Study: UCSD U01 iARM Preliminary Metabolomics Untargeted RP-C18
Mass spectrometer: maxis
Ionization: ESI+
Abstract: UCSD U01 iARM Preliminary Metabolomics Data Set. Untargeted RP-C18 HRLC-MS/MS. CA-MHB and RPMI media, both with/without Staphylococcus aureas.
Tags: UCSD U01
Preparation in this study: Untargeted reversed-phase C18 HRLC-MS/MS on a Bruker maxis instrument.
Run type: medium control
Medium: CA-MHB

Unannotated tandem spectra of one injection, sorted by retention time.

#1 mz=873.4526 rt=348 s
-----
873.4498, 115
583.3245, 58
529.2903, 57
528.2828, 279
527.2812, 999
453.2397, 43
430.2264, 84
428.2136, 53
347.1774, 183
344.1790, 100
323.1674, 64
320.1879, 43
319.1837, 97
227.1056, 47
172.1164, 124
-----

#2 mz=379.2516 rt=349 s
-----
331.9584, 143
319.2174, 299
315.1865, 129
296.2458, 100
291.2177, 140
287.1977, 112
282.1566, 103
260.1476, 96
246.9243, 104
244.9942, 95
229.1487, 172
226.0591, 111
218.1317, 103
213.0182, 93
206.1300, 233
199.1049, 117
195.0569, 106
179.1345, 292
178.1343, 999
151.0369, 106
146.0942, 103
142.0855, 103
132.8319, 92
113.0717, 116
110.0725, 92
107.0597, 95
103.0562, 92
95.0609, 92
-----

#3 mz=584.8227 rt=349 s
-----
575.3245, 70
428.2556, 63
400.2043, 44
399.2012, 136
371.2059, 45
365.2180, 130
337.2217, 166
332.2048, 69
331.1998, 398
305.2134, 49
304.2103, 76
303.2053, 647
302.1466, 46
252.1340, 112
246.1296, 48
245.1280, 167
240.1717, 54
231.1156, 109
230.1133, 999
217.1334, 221
213.0868, 221
211.1442, 44
204.1374, 164
183.1491, 178
155.0822, 232
140.1443, 212
133.0610, 49
127.0883, 54
-----

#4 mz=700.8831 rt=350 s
-----
644.0138, 143
611.3521, 104
583.3536, 103
537.2932, 99
399.2050, 133
384.2317, 105
383.2263, 940
372.2072, 91
371.2045, 90
342.1807, 125
331.1557, 106
310.2126, 116
302.1493, 106
286.1745, 190
274.1573, 98
252.1305, 89
245.1270, 125
233.1258, 86
230.1565, 155
229.1546, 999
217.1335, 138
211.1435, 287
184.1526, 125
183.1479, 287
155.0818, 385
127.0854, 151
120.0805, 133
98.0607, 85
-----

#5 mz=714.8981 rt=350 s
-----
605.3334, 234
604.3151, 245
580.2908, 208
384.2333, 237
383.2284, 278
367.2299, 242
342.1786, 226
326.2039, 284
313.1976, 211
302.1427, 294
263.1324, 312
261.1232, 242
245.1269, 252
244.1256, 299
230.1545, 260
229.1540, 999
229.1071, 224
225.1168, 211
213.1184, 289
211.1421, 370
209.1240, 255
197.1273, 330
183.1482, 448
155.0831, 448
140.0691, 226
127.0861, 245
120.0809, 385
98.0592, 208
-----

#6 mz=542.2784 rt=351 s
-----
475.2160, 276
447.2198, 353
399.1990, 219
367.1604, 215
365.2165, 272
337.2216, 538
313.1955, 242
312.1556, 398
285.1928, 372
284.1594, 720
261.1210, 321
252.1328, 209
240.1704, 238
233.1311, 425
229.1556, 351
217.1347, 610
215.1414, 250
213.0872, 778
187.1050, 805
183.1506, 473
155.0820, 578
141.1038, 223
138.1274, 344
136.0765, 999
132.0997, 204
127.0866, 205
120.0820, 288
116.0709, 213
-----

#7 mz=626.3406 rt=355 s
-----
624.0294, 326
623.0330, 999
622.0318, 47
559.0100, 72
542.0082, 98
541.0084, 146
539.9996, 63
478.9911, 68
455.2661, 77
415.9742, 69
413.9785, 47
395.9666, 56
393.9711, 46
360.1902, 75
344.1787, 97
327.1880, 74
326.1845, 67
299.1997, 47
298.1906, 118
289.9505, 50
286.1745, 47
263.1368, 120
246.9196, 53
230.1591, 96
229.1545, 262
211.1433, 49
206.0567, 68
199.1176, 66
-----

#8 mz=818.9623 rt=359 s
-----
711.4236, 223
710.4178, 342
682.4188, 112
663.3331, 132
611.3591, 151
584.3190, 295
583.3217, 345
455.2655, 230
427.2695, 109
373.2356, 114
358.2149, 135
345.1844, 256
344.1799, 999
342.1783, 115
310.2142, 260
247.1289, 176
245.1224, 174
244.1281, 182
230.1185, 148
229.1535, 249
228.1061, 121
227.1032, 406
217.1336, 275
214.1231, 116
211.1432, 351
199.1080, 360
183.1508, 205
127.0902, 125
-----

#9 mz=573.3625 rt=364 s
-----
474.7394, 49
418.1931, 41
346.2193, 92
345.2144, 145
319.2216, 83
318.2241, 181
317.2746, 47
317.2216, 687
303.9632, 53
302.1429, 54
252.2127, 40
250.0944, 62
230.1573, 135
229.1547, 469
205.1418, 117
204.1385, 999
199.0784, 55
187.0426, 41
169.0769, 48
156.1648, 41
155.1630, 103
154.1590, 379
134.0628, 44
133.0612, 44
128.9160, 46
104.0596, 47
84.0828, 42
-----

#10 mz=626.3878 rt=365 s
-----
624.0320, 415
623.1020, 71
623.0308, 999
622.0248, 81
603.0286, 52
559.0143, 55
542.0009, 65
541.0088, 251
540.0031, 58
478.9889, 64
477.0067, 44
475.2116, 47
360.1898, 145
352.9364, 58
289.9384, 45
283.1301, 45
267.1981, 65
265.1962, 43
263.1371, 195
245.9383, 42
229.1546, 67
183.1454, 55
140.1451, 64
-----

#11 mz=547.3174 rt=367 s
-----
509.3110, 83
486.2741, 107
456.2656, 89
455.2601, 529
427.2703, 105
359.2083, 98
342.1809, 423
297.2014, 78
267.2059, 288
265.1880, 79
246.1127, 173
245.1141, 999
239.2120, 396
233.1674, 128
229.1553, 141
217.1327, 116
209.0909, 139
195.1109, 241
165.0099, 82
154.1571, 119
140.9080, 82
140.1468, 236
131.1215, 84
126.0573, 142
120.0812, 263
98.0632, 81
91.0572, 96
86.0988, 144
-----

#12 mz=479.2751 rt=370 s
-----
400.2035, 104
399.1999, 244
371.2045, 84
332.2048, 106
331.2643, 64
331.1983, 499
305.2125, 64
304.2104, 140
303.2059, 999
302.1464, 124
286.1751, 136
274.1646, 59
246.1267, 61
245.1286, 308
230.1613, 85
229.1541, 400
227.1273, 73
218.1332, 110
217.1348, 268
205.1411, 103
204.1380, 342
201.1349, 67
183.1492, 108
155.0814, 287
140.1427, 679
127.0874, 130
120.0811, 305
104.0596, 56
-----

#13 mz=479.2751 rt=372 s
-----
364.1606, 110
333.4024, 110
331.2001, 463
304.2103, 299
303.2564, 116
303.2038, 999
278.8971, 111
245.1294, 268
230.1186, 110
229.1554, 440
224.1860, 110
217.1331, 263
215.1371, 199
211.1786, 149
211.1365, 106
204.1365, 769
195.1486, 199
183.1471, 127
183.0754, 106
158.0223, 111
155.0787, 224
154.1688, 121
141.1482, 125
140.1432, 531
127.0859, 119
121.0870, 113
121.0658, 124
120.0826, 172
-----

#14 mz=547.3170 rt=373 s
-----
472.2919, 148
455.2613, 364
428.2664, 101
427.2701, 353
365.2577, 112
358.2090, 134
344.1961, 122
343.1813, 181
342.1812, 734
267.2065, 405
245.1141, 999
239.2112, 434
233.1625, 117
227.1064, 163
217.1342, 249
209.0900, 220
195.1110, 292
181.0966, 162
167.1167, 128
140.1441, 313
126.0530, 107
125.0164, 111
120.0998, 99
120.0814, 318
102.0576, 98
101.0732, 180
86.0989, 251
84.0481, 279
-----

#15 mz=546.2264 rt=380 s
-----
506.8753, 94
437.0353, 97
415.1322, 215
392.1826, 108
377.1958, 109
327.0518, 109
308.8928, 112
300.0673, 139
292.0421, 109
291.9727, 116
283.1104, 94
281.2204, 94
273.1535, 91
271.1664, 91
267.9093, 96
264.9083, 105
253.2207, 94
229.1600, 140
200.0803, 130
199.0749, 999
189.8833, 94
183.1494, 93
171.0423, 491
162.9987, 94
156.1437, 99
155.0784, 91
110.0733, 91
87.0319, 96
-----

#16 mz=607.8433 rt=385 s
-----
605.3103, 74
583.3223, 73
553.8203, 73
534.6082, 89
508.2594, 77
508.2191, 94
475.2461, 153
456.2696, 79
455.2855, 107
428.2803, 78
426.7180, 91
426.2089, 95
346.1685, 75
344.1752, 74
342.1803, 98
312.2064, 76
302.2293, 74
267.2072, 170
245.1346, 94
240.2122, 269
239.2103, 790
200.1117, 73
198.0166, 73
194.0893, 73
154.9488, 86
140.1440, 999
126.0550, 107
50.9796, 75
-----

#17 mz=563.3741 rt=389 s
-----
563.3744, 999
521.7203, 39
519.2623, 39
471.2157, 33
446.8391, 35
400.7480, 32
365.1324, 40
337.1006, 31
320.7873, 31
299.1028, 36
294.9642, 38
291.2003, 32
263.8802, 33
244.1364, 30
243.1311, 31
226.9506, 32
217.1383, 32
210.2219, 33
209.0907, 30
208.1116, 31
199.1079, 31
190.9504, 34
188.8220, 31
172.1302, 39
150.1246, 31
137.0088, 34
129.0718, 30
116.0803, 32
-----

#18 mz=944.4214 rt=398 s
-----
786.3742, 98
557.3346, 70
557.2368, 124
531.3022, 117
530.2954, 450
530.2447, 196
529.2411, 214
474.2791, 80
473.2708, 303
472.1540, 74
415.1320, 168
410.1701, 219
377.2171, 79
376.2229, 99
313.1169, 90
302.1476, 184
284.1355, 70
275.1571, 84
274.1535, 250
257.0959, 125
256.0952, 324
230.1569, 88
229.1540, 999
217.1343, 142
200.0790, 199
199.0755, 649
155.0816, 105
128.0935, 78
-----

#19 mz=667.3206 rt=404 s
-----
629.1194, 52
623.0284, 58
622.0259, 72
597.0249, 58
590.0606, 46
496.8021, 47
493.8290, 46
490.4466, 55
475.2503, 47
466.7814, 53
436.9271, 46
401.1738, 46
361.3096, 46
306.0147, 52
293.1127, 194
292.1072, 999
265.1866, 58
265.1138, 302
264.1120, 772
247.0992, 50
226.2563, 47
222.9019, 60
213.0674, 80
186.0690, 56
185.0753, 105
183.1588, 46
183.0511, 59
163.8474, 46
-----

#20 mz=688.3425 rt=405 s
-----
573.2773, 65
462.2006, 49
461.2129, 47
460.1997, 112
364.2402, 49
364.1464, 183
363.1447, 720
348.9812, 46
336.1985, 50
336.1518, 306
335.1481, 966
328.2068, 81
327.2076, 58
326.2098, 256
269.0749, 66
268.0718, 293
229.1521, 90
212.1478, 48
212.1052, 45
211.1438, 793
191.0328, 50
184.1530, 185
183.1492, 999
142.0855, 83
127.0158, 49
116.0696, 99
105.0393, 63
52.9714, 45
-----

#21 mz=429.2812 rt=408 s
-----
429.2812, 999
392.1827, 74
389.2318, 81
387.2332, 188
373.9559, 70
370.8216, 67
356.1328, 77
328.0665, 75
313.1394, 80
313.0409, 76
311.0990, 70
296.9237, 82
294.8294, 67
291.9097, 87
238.9431, 75
215.1240, 76
213.0574, 82
212.8645, 67
188.0716, 69
176.1384, 69
174.1299, 74
140.9646, 66
135.0835, 102
133.0675, 123
129.0537, 70
126.9755, 81
110.1026, 66
107.0865, 89
-----

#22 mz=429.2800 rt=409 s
-----
429.2807, 999
395.7812, 77
388.2754, 96
387.2361, 112
384.9453, 69
376.8868, 88
364.3693, 71
363.9445, 76
349.9624, 73
343.3190, 88
332.7712, 81
278.9801, 71
248.9369, 72
247.0836, 69
223.1544, 82
220.9859, 95
220.9419, 68
213.0415, 71
180.9300, 88
174.1250, 68
159.9900, 92
133.0726, 78
124.0802, 108
119.1611, 91
119.0851, 155
113.0315, 81
102.0597, 106
99.0479, 69
-----

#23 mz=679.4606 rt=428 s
-----
679.4581, 999
661.5530, 37
641.1282, 31
632.0101, 30
605.6001, 29
601.8196, 30
595.8168, 30
587.3218, 29
547.9930, 28
540.8916, 35
540.0089, 30
531.2905, 28
519.7454, 31
515.9025, 30
492.2186, 33
472.7907, 40
447.1716, 40
430.2139, 29
401.2898, 28
355.2408, 29
338.1052, 38
330.1966, 50
326.2187, 31
309.1598, 30
290.9835, 28
188.1508, 28
166.0560, 36
140.9978, 35
-----

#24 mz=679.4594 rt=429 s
-----
679.4582, 999
676.6034, 49
676.3138, 53
676.2208, 54
602.0244, 54
588.7775, 47
548.3234, 47
537.1946, 56
533.0239, 55
476.7862, 56
466.0349, 47
437.1933, 66
430.8490, 49
420.0979, 51
398.9596, 48
347.1754, 47
346.0651, 47
337.9444, 47
329.8370, 47
329.2380, 48
281.1460, 47
266.8727, 60
248.8399, 52
226.9119, 49
213.0590, 46
198.1286, 50
176.0700, 55
113.9698, 47
-----

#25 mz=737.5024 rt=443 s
-----
737.5009, 999
734.5538, 43
699.1571, 49
698.3899, 38
696.3373, 40
677.0564, 44
670.3506, 53
627.5699, 48
609.0389, 44
565.5240, 47
565.1191, 38
561.0953, 41
545.9611, 38
538.9145, 38
511.0761, 45
444.4935, 42
407.9393, 42
402.7126, 55
373.8984, 39
365.0563, 49
331.7061, 41
313.2310, 39
302.2708, 43
283.1026, 46
256.9801, 37
248.8963, 38
207.0349, 43
117.0914, 50
-----

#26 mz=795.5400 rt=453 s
-----
795.5424, 999
794.0330, 45
793.8649, 50
775.4947, 41
743.2639, 47
689.0539, 43
658.8813, 48
643.9918, 42
581.0510, 41
579.3320, 48
575.2197, 44
545.0367, 55
523.1743, 41
467.0177, 52
415.1090, 41
371.1616, 78
368.1508, 49
337.0967, 55
297.9590, 41
294.8481, 41
227.1003, 45
226.0710, 50
212.1487, 56
183.1534, 43
172.1093, 61
117.0937, 46
117.0569, 54
89.0612, 74
-----

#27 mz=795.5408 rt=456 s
-----
795.5439, 999
747.9265, 81
737.0012, 84
733.0131, 94
697.5332, 76
636.5000, 76
620.9283, 76
536.9499, 77
504.2113, 81
484.3376, 77
459.3425, 79
447.0197, 97
441.1132, 74
371.7486, 92
371.1510, 100
367.2625, 91
366.2309, 74
328.7652, 104
326.1967, 86
311.1970, 79
306.8603, 87
293.7942, 74
291.8722, 100
222.9672, 86
197.1056, 99
187.0207, 89
158.9106, 82
86.1016, 130
-----

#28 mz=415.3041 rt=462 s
-----
415.3029, 999
413.2440, 130
391.7615, 102
390.3188, 95
367.1522, 95
359.4304, 82
357.1990, 98
312.1868, 104
311.2111, 100
297.2780, 93
289.1076, 86
284.1000, 102
243.9377, 123
219.2135, 105
213.1169, 127
213.0559, 82
212.1140, 215
192.9057, 100
189.0679, 82
176.0250, 86
174.0158, 125
173.9817, 100
171.1250, 107
167.0872, 80
120.0894, 141
119.0881, 204
105.0698, 100
79.0564, 166
-----

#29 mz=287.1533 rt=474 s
-----
285.3351, 50
285.1397, 56
272.1370, 49
271.1240, 78
246.0006, 56
245.9196, 48
198.1131, 148
196.0912, 53
195.0939, 63
194.1059, 53
194.0865, 52
193.0853, 77
190.1054, 48
183.0943, 65
181.0864, 329
180.0806, 999
175.9750, 61
168.0806, 78
165.0942, 67
160.0831, 63
152.0697, 51
148.0881, 68
140.0480, 48
116.0740, 64
115.9605, 52
105.0515, 57
82.1149, 49
70.0146, 52
-----

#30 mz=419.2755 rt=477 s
-----
419.2755, 999
413.2198, 22
395.2146, 34
380.1721, 24
359.3965, 26
334.1812, 25
333.1592, 69
331.1614, 27
321.1470, 25
294.1407, 48
293.1375, 71
289.1246, 22
252.0359, 24
249.2193, 24
247.7528, 25
245.1252, 26
222.9881, 29
184.0963, 25
180.8846, 24
173.0757, 38
171.0701, 25
155.0667, 32
142.0571, 24
141.0425, 28
127.0332, 31
110.0775, 34
90.9775, 30
83.0126, 36
-----

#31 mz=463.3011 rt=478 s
-----
463.3026, 999
461.2363, 26
456.3567, 28
451.0132, 34
420.1913, 32
405.2255, 38
395.2870, 28
378.2545, 36
377.1899, 30
369.0401, 37
364.8552, 27
345.2346, 46
337.1575, 41
312.8124, 26
309.3868, 36
302.8136, 25
217.0790, 28
217.0585, 30
216.0989, 51
201.1253, 30
199.0923, 39
186.0828, 25
171.0661, 34
147.1124, 29
142.0587, 29
90.9054, 29
84.9783, 38
44.9792, 26
-----

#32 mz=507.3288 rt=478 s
-----
507.3277, 999
505.3267, 56
497.9373, 55
486.7251, 63
385.1715, 54
362.2626, 60
357.1465, 55
325.1601, 50
321.2361, 51
307.1530, 64
294.1420, 67
294.0636, 50
287.1472, 76
243.9781, 57
238.1019, 51
237.0479, 60
236.2039, 55
232.0945, 52
204.0424, 57
199.0950, 58
173.0940, 53
172.0912, 59
156.0792, 54
142.0547, 51
137.0577, 63
118.0008, 50
111.0408, 69
80.9482, 54
-----

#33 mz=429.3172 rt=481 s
-----
429.3166, 999
427.3775, 38
426.3840, 48
415.0566, 44
380.3879, 53
371.1689, 69
352.9327, 38
334.2562, 53
311.2942, 53
307.2333, 38
285.0190, 49
281.1559, 38
280.2951, 37
275.1057, 39
256.2381, 63
246.0692, 39
239.2445, 36
186.1058, 42
171.1147, 41
159.1213, 45
145.0294, 42
143.1111, 36
133.0749, 39
120.9909, 35
102.0156, 50
97.0638, 52
82.9474, 46
80.9536, 51
-----

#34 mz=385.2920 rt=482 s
-----
385.2892, 999
383.4025, 103
383.2012, 64
383.1184, 66
382.2978, 78
349.2303, 87
347.2124, 71
341.1862, 75
338.1124, 64
336.9182, 124
327.0844, 71
325.3431, 66
314.1359, 81
299.1202, 110
299.0549, 90
295.0531, 71
271.1142, 127
255.2653, 71
249.1441, 115
230.1332, 63
180.0381, 93
163.0749, 87
161.1135, 109
155.0676, 90
130.0470, 83
128.0710, 114
118.0289, 105
89.0651, 98
-----

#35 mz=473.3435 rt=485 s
-----
473.3421, 999
471.3208, 137
425.3576, 96
425.0461, 123
363.0119, 114
345.2479, 110
325.3159, 125
309.2133, 114
289.1177, 110
283.0488, 130
265.0601, 89
244.1395, 119
239.0291, 103
233.0827, 110
228.0749, 91
217.7765, 155
216.9295, 166
195.0819, 110
191.0795, 107
187.0397, 139
181.9474, 105
176.0699, 123
171.0209, 132
162.0989, 146
150.9758, 132
133.0886, 182
97.0774, 132
80.9499, 114
-----

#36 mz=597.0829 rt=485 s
-----
597.0834, 999
595.3524, 90
577.1029, 87
558.0150, 91
485.2701, 93
416.9336, 88
412.8319, 104
409.1927, 76
362.3004, 76
359.0348, 88
356.8309, 76
356.3654, 97
313.3188, 84
311.3060, 95
305.8583, 72
303.1976, 87
299.0663, 73
270.1951, 90
261.9301, 75
240.1245, 82
239.2197, 90
237.0601, 76
165.1145, 95
135.9707, 90
133.0822, 76
107.0865, 103
96.9208, 94
83.0832, 73
-----

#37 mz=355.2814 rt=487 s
-----
355.2791, 999
353.3510, 70
338.2402, 72
331.3367, 61
317.0846, 59
310.1180, 64
284.0934, 53
275.8050, 71
240.7349, 54
230.1445, 59
171.1146, 64
167.0307, 56
164.9409, 69
158.1948, 70
154.1283, 73
151.1469, 69
149.0742, 76
148.0832, 69
124.0869, 57
117.0741, 72
109.1036, 146
103.0623, 72
99.0677, 57
99.0063, 52
97.0970, 63
91.0571, 76
90.0621, 62
82.9456, 83
-----

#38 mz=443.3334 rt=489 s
-----
443.3336, 999
441.3940, 29
441.3118, 49
434.5289, 30
423.0772, 24
407.1325, 21
400.2309, 21
399.2375, 40
393.3804, 30
385.1788, 23
348.1059, 21
341.8656, 26
341.2191, 29
341.1419, 24
309.3483, 25
279.7609, 26
270.9570, 21
265.0505, 26
232.9948, 24
208.9758, 21
198.8651, 21
176.0646, 35
175.0926, 28
172.1120, 28
169.0200, 21
135.0936, 20
91.8879, 20
83.0905, 21
-----

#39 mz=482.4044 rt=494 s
-----
480.8223, 83
356.0708, 107
355.0678, 183
323.3058, 88
301.0574, 290
300.0604, 393
299.0617, 800
298.0894, 99
286.0077, 148
285.0072, 181
283.1714, 210
283.0386, 126
282.0444, 231
281.0537, 242
265.0181, 106
230.0163, 92
229.0216, 83
227.0412, 322
226.0476, 272
225.0428, 999
224.0667, 161
223.1009, 93
223.0653, 659
209.0245, 106
207.0310, 223
151.1053, 93
133.0862, 153
127.1211, 110
-----

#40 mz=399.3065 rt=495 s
-----
399.3054, 999
397.3002, 72
393.9698, 55
379.3416, 50
379.3029, 79
355.9490, 52
346.3426, 46
344.0339, 50
312.2967, 46
311.2953, 102
272.9435, 52
270.9897, 46
254.9254, 48
240.9138, 48
223.1335, 50
212.2385, 51
197.0164, 48
189.1608, 64
184.8925, 54
165.0277, 59
164.9281, 53
140.1374, 59
126.9631, 61
116.9730, 68
116.0546, 54
104.0636, 96
88.0381, 54
82.9455, 63
-----

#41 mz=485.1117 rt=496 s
-----
485.1107, 999
483.3976, 145
480.3735, 157
476.1479, 136
371.2085, 193
359.1817, 160
283.1760, 145
257.0978, 157
256.2701, 142
255.2366, 190
251.0648, 166
250.0201, 151
233.0706, 190
230.0275, 148
224.0550, 217
223.0681, 148
216.9208, 139
213.0385, 202
197.0750, 148
196.8657, 275
186.1084, 196
176.0698, 154
170.0657, 184
162.0104, 187
152.1456, 142
151.0393, 139
128.0710, 290
89.0631, 217
-----

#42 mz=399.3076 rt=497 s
-----
399.3060, 999
380.3062, 76
379.3121, 106
357.2515, 73
314.2590, 82
311.2915, 73
300.1109, 71
284.2575, 80
271.1009, 72
263.9480, 82
238.1111, 70
233.0645, 73
206.8946, 84
206.0662, 90
171.0262, 80
161.9648, 80
153.8495, 72
151.9847, 103
148.9650, 80
143.9803, 68
118.9723, 88
116.9716, 94
115.9655, 104
109.1057, 76
102.0517, 76
98.9826, 71
93.9882, 84
82.9455, 77
-----

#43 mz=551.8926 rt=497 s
-----
550.3729, 595
549.2449, 808
540.8494, 730
525.3454, 595
453.2406, 629
447.3140, 696
389.2552, 999
343.1237, 617
331.2064, 640
315.2923, 730
308.0908, 595
258.8187, 707
252.8665, 663
250.9356, 651
221.0125, 808
214.1512, 584
211.9576, 640
207.0262, 584
206.8946, 651
184.0935, 764
176.0619, 696
175.1329, 673
174.0210, 696
162.0508, 629
125.1364, 640
117.0999, 629
84.0444, 842
83.9007, 617
-----

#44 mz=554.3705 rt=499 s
-----
554.3656, 999
525.8514, 108
441.1091, 116
439.2157, 123
389.2538, 119
388.2519, 116
333.2754, 110
327.2000, 127
326.8398, 133
322.3487, 114
296.9135, 127
293.2051, 114
285.0155, 127
245.8353, 125
229.0157, 131
195.1292, 112
176.9731, 135
175.1321, 119
127.1525, 127
125.0564, 152
121.0673, 112
119.0070, 112
117.0891, 106
117.0655, 116
107.0495, 116
89.0613, 123
87.0439, 110
80.8999, 123
-----

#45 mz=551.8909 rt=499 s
-----
535.1045, 656
456.2080, 596
429.2698, 565
389.2452, 585
371.2775, 626
371.2359, 565
365.1400, 636
363.2166, 535
354.1660, 596
347.1826, 545
328.1961, 616
308.8136, 585
265.8829, 605
258.9691, 646
245.9974, 555
233.1192, 535
227.2352, 565
203.1149, 575
203.0497, 575
198.8679, 605
175.1387, 999
140.0668, 646
139.0757, 545
127.1480, 706
117.0947, 646
115.0759, 535
93.0732, 908
91.0552, 626
-----

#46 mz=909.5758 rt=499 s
-----
909.5732, 999
894.1355, 31
890.6259, 40
856.9509, 39
849.0897, 38
805.5071, 42
800.9943, 37
629.3237, 38
598.6743, 33
590.9787, 36
568.9531, 31
354.8959, 31
335.0124, 34
310.2230, 34
287.1135, 31
266.1617, 36
258.8763, 39
247.1649, 34
203.1261, 34
146.0942, 33
145.0868, 38
140.0666, 36
130.0515, 33
124.0824, 33
111.9357, 43
88.0549, 56
87.0481, 49
86.9818, 39
-----

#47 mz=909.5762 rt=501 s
-----
909.5777, 999
906.9261, 138
905.6237, 260
903.2182, 76
796.5341, 76
775.0638, 97
764.0128, 88
700.8824, 94
667.9186, 81
611.0522, 78
576.9045, 84
523.4613, 79
522.8793, 78
455.0203, 78
427.2215, 87
422.8036, 76
407.0727, 96
283.8323, 76
256.8145, 76
200.8577, 87
198.9739, 76
184.8956, 75
177.1134, 91
160.9824, 115
158.9810, 111
124.0870, 84
117.9599, 88
87.0468, 91
-----

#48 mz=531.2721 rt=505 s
-----
477.2941, 89
365.1592, 72
357.1392, 78
345.1744, 92
338.3501, 77
302.1465, 70
284.1404, 81
274.1504, 108
264.1129, 125
263.1739, 88
263.1278, 145
229.1578, 70
215.0279, 78
206.0892, 89
205.0489, 75
185.0984, 72
159.1113, 98
155.0835, 116
146.0775, 89
144.9935, 83
143.0873, 95
135.0844, 83
133.0651, 163
129.0538, 77
120.0947, 103
119.0869, 999
117.0699, 83
111.0433, 77
-----

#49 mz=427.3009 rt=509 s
-----
427.3021, 999
425.5096, 45
425.2759, 39
425.1611, 32
419.8166, 34
410.1988, 33
345.1558, 30
335.1216, 35
329.1729, 35
329.0683, 29
318.2184, 32
315.1196, 46
279.0001, 33
278.2668, 29
272.7598, 32
262.8061, 31
221.1574, 44
207.1378, 29
204.0623, 38
185.1659, 35
184.8941, 71
176.9970, 32
172.0961, 31
167.1438, 49
163.0546, 39
156.0842, 31
80.9500, 31
51.0520, 36
-----

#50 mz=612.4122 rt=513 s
-----
612.4125, 999
610.3497, 70
609.6472, 45
609.3531, 61
609.3215, 101
594.4052, 41
592.5746, 38
581.3243, 40
574.4430, 41
565.5708, 40
563.3655, 51
505.3334, 45
485.2395, 42
471.7554, 40
424.5178, 63
389.2514, 47
313.2035, 54
310.3119, 103
233.1769, 64
216.9209, 40
186.1220, 48
184.8918, 46
183.0486, 42
174.0709, 45
144.0781, 42
142.0784, 40
127.0786, 43
117.0919, 93
-----

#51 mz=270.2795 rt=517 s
-----
270.2772, 999
254.2471, 76
232.2736, 55
230.1394, 238
227.1292, 52
226.2777, 73
214.1022, 53
212.1115, 62
210.0839, 68
209.1428, 58
188.1101, 67
173.1335, 50
173.0891, 72
172.0848, 51
166.0459, 65
166.0280, 65
158.9962, 67
154.8822, 63
149.1085, 67
149.0891, 62
149.0527, 57
148.0879, 89
146.0729, 96
123.0948, 67
122.0604, 67
98.9867, 81
97.0658, 70
80.0583, 59
-----
